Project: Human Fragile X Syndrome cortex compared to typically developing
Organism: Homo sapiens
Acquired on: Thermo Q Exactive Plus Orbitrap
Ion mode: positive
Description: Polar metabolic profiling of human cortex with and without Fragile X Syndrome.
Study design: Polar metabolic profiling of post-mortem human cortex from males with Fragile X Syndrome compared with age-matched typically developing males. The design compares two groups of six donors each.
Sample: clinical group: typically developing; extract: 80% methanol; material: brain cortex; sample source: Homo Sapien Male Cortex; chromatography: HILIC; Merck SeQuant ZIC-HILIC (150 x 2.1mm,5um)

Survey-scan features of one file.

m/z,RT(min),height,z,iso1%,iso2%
213.138,3.88,1.0e5,-,-,-
352.182,3.88,7.4e4,-,-,-
393.297,3.88,5.9e4,-,-,-
108.081,3.88,5.6e4,-,-,-
187.144,3.88,5.6e4,-,-,-
173.081,3.88,3.9e4,-,-,-
312.130,3.90,2.9e5,1,18,-
246.133,3.90,7.4e4,-,-,-
194.048,3.90,6.9e4,-,-,-
118.123,3.90,6.0e4,-,-,-
339.264,3.90,5.5e4,-,-,-
389.345,3.90,5.1e4,-,-,-
314.269,3.90,4.1e4,-,-,-
383.228,3.90,3.7e4,-,-,-
72.081,3.93,5.4e5,-,-,-
103.956,3.93,3.1e5,-,-,-
247.144,3.93,1.7e5,-,-,-
286.237,3.93,6.7e4,-,-,-
241.093,3.93,6.7e4,-,-,-
213.106,3.93,6.3e4,-,-,-
140.071,3.93,5.6e4,-,-,-
225.196,3.93,5.2e4,-,-,-
136.085,3.93,4.3e4,-,-,-
221.074,3.93,3.8e4,-,-,-
286.176,3.95,8.6e4,-,-,-
261.121,3.95,8.2e4,-,-,-
279.134,3.95,7.1e4,-,-,-
156.998,3.95,5.6e4,-,-,-
423.260,4.00,1.3e5,1,35,-
280.129,4.00,9.9e4,-,-,-
113.035,4.02,4.2e5,-,-,-
254.102,4.02,1.9e5,-,-,-
212.085,4.02,1.0e5,-,-,-
235.074,4.02,9.7e4,-,-,-
242.113,4.02,9.0e4,-,-,-
136.076,4.02,8.8e4,-,-,-
178.114,4.02,7.0e4,-,-,-
122.027,4.02,5.9e4,-,-,-
236.073,4.02,5.7e4,-,-,-
233.087,4.02,5.4e4,-,-,-
163.054,4.02,5.1e4,-,-,-
82.066,4.02,5.1e4,-,-,-
198.185,4.02,4.9e4,-,-,-
150.091,4.02,4.6e4,-,-,-
229.170,4.05,6.8e4,-,-,-
276.126,4.05,6.0e4,-,-,-
365.181,4.05,5.0e4,-,-,-
479.191,4.05,4.9e4,-,-,-
106.087,4.05,3.9e4,-,-,-
150.112,4.07,3.9e5,-,-,-
178.117,4.07,1.2e5,-,-,-
215.102,4.07,5.9e4,-,-,-
290.171,4.07,4.7e4,-,-,-
236.091,4.10,3.9e5,1,14,-
119.049,4.10,1.1e5,-,-,-
208.097,4.10,9.8e4,-,-,-
257.090,4.10,9.5e4,-,-,-
214.144,4.10,7.8e4,-,-,-
177.991,4.10,6.8e4,-,-,-
180.068,4.10,6.3e4,-,-,-
326.183,4.10,6.1e4,-,-,-
215.094,4.10,5.4e4,-,-,-
182.081,4.10,4.4e4,-,-,-
205.064,4.10,3.8e4,-,-,-
103.956,4.12,3.8e5,-,-,-
169.097,4.12,3.0e5,1,15,-
105.954,4.12,1.3e5,-,-,-
201.123,4.12,9.5e4,-,-,-
251.106,4.12,9.0e4,-,-,-
269.101,4.12,8.6e4,-,-,-
134.021,4.12,8.6e4,-,-,-
338.341,4.12,8.1e4,-,-,-
257.155,4.12,6.7e4,-,-,-
313.085,4.12,6.6e4,-,-,-
134.071,4.12,4.2e4,-,-,-
445.228,4.12,3.8e4,-,-,-
223.125,4.12,3.7e4,-,-,-
119.086,4.15,4.6e5,-,-,-
172.112,4.15,3.0e5,-,-,-
131.064,4.15,1.6e5,-,-,-
227.102,4.15,1.3e5,-,-,-
276.180,4.15,1.1e5,-,-,-
177.041,4.15,9.0e4,-,-,-
180.102,4.15,8.5e4,-,-,-
241.180,4.15,7.7e4,-,-,-
324.217,4.15,6.6e4,-,-,-
343.197,4.15,6.2e4,-,-,-
108.045,4.15,6.2e4,-,-,-
157.097,4.15,6.0e4,-,-,-
301.077,4.15,5.9e4,-,-,-
101.116,4.15,5.3e4,-,-,-
248.114,4.15,5.2e4,-,-,-
121.029,4.15,5.0e4,-,-,-
238.167,4.15,3.2e4,-,-,-
125.071,4.17,4.1e5,-,-,-
187.108,4.17,1.4e5,-,-,-
513.219,4.17,1.3e5,-,-,-
124.076,4.17,1.2e5,-,-,-
296.135,4.17,1.2e5,-,-,-
316.161,4.17,5.1e4,-,-,-
439.193,4.17,4.5e4,-,-,-
160.043,4.19,3.8e5,-,-,-
273.059,4.19,3.6e5,1,13,-
241.116,4.19,2.3e5,-,-,-
289.033,4.19,2.1e5,-,-,-
240.086,4.19,2.0e5,-,-,-
295.069,4.19,1.4e5,-,-,-
498.205,4.19,9.6e4,-,-,-
383.228,4.19,4.9e4,-,-,-
138.043,4.19,3.8e4,-,-,-
369.428,4.19,3.6e4,-,-,-
289.121,4.22,2.5e5,-,-,-
258.110,4.22,2.4e5,-,-,-
312.191,4.22,8.0e4,-,-,-
302.111,4.22,5.2e4,-,-,-
301.139,4.22,4.5e4,-,-,-
369.149,4.24,9.8e4,-,-,-
264.143,4.24,9.1e4,-,-,-
173.128,4.24,6.6e4,-,-,-
233.067,4.24,6.6e4,-,-,-
222.116,4.24,5.3e4,-,-,-
132.011,4.24,5.3e4,-,-,-
89.021,4.24,5.2e4,-,-,-
182.009,4.24,5.0e4,-,-,-
259.077,4.24,4.7e4,-,-,-
271.085,4.24,4.2e4,-,-,-
270.108,4.24,3.8e4,-,-,-
257.124,4.27,2.2e5,-,-,-
128.071,4.27,1.8e5,-,-,-
428.275,4.27,9.7e4,-,-,-
272.160,4.27,7.9e4,-,-,-
158.027,4.27,6.2e4,-,-,-
192.047,4.27,5.3e4,-,-,-
228.104,4.27,5.0e4,-,-,-
124.112,4.27,4.8e4,-,-,-
180.138,4.27,4.8e4,-,-,-
136.087,4.27,4.6e4,-,-,-
271.226,4.27,4.4e4,-,-,-
178.053,4.29,3.4e5,-,-,-
246.114,4.29,2.9e5,-,-,-
155.107,4.29,4.8e4,-,-,-
114.111,4.31,2.5e5,-,-,-
81.045,4.31,1.8e5,-,-,-
174.022,4.31,1.6e5,-,-,-
316.186,4.31,8.3e4,-,-,-
267.145,4.31,6.3e4,-,-,-
302.171,4.31,6.2e4,-,-,-
116.062,4.31,5.8e4,-,-,-
179.130,4.31,5.2e4,-,-,-
170.077,4.31,4.6e4,-,-,-
416.373,4.34,3.9e5,-,-,-
112.051,4.34,2.2e5,-,-,-
98.097,4.34,2.0e5,-,-,-
99.056,4.34,1.1e5,-,-,-
277.199,4.34,1.1e5,-,-,-
174.112,4.34,9.9e4,-,-,-
220.151,4.34,7.9e4,-,-,-
220.097,4.34,7.2e4,-,-,-
143.081,4.34,6.7e4,-,-,-
278.247,4.34,6.2e4,-,-,-
192.138,4.34,6.2e4,-,-,-
134.043,4.34,6.2e4,-,-,-
106.032,4.34,6.1e4,-,-,-
102.037,4.34,5.8e4,-,-,-
220.082,4.34,5.4e4,-,-,-
141.102,4.34,4.6e4,-,-,-
158.165,4.34,3.9e4,-,-,-
247.111,4.36,4.7e5,-,-,-
148.043,4.36,4.7e5,-,-,-
223.107,4.36,3.3e5,-,-,-
221.116,4.36,1.5e5,-,-,-
100.022,4.36,1.4e5,-,-,-
262.118,4.36,1.0e5,-,-,-
235.012,4.36,8.7e4,-,-,-
76.022,4.36,7.0e4,-,-,-
126.066,4.36,5.9e4,-,-,-
106.086,4.36,5.3e4,-,-,-
171.109,4.36,5.1e4,-,-,-
136.084,4.36,4.7e4,-,-,-
229.064,4.39,5.8e5,1,17,-
370.172,4.39,3.2e5,1,23,-
258.074,4.39,3.1e5,-,-,-
282.142,4.39,2.9e5,-,-,-
302.150,4.39,2.8e5,-,-,-
287.117,4.39,1.7e5,-,-,-
86.006,4.39,1.4e5,-,-,-
243.134,4.39,1.3e5,-,-,-
89.021,4.39,1.2e5,-,-,-
135.024,4.39,1.1e5,-,-,-
364.136,4.39,1.1e5,-,-,-
245.090,4.39,6.8e4,-,-,-
199.169,4.39,6.6e4,-,-,-
207.080,4.39,6.6e4,-,-,-
105.074,4.39,6.0e4,-,-,-
171.117,4.39,4.6e4,-,-,-
90.055,4.41,6.0e5,-,-,-
119.086,4.41,5.0e5,-,-,-
135.026,4.41,2.1e5,-,-,-
324.091,4.41,2.0e5,-,-,-
213.030,4.41,1.8e5,-,-,-
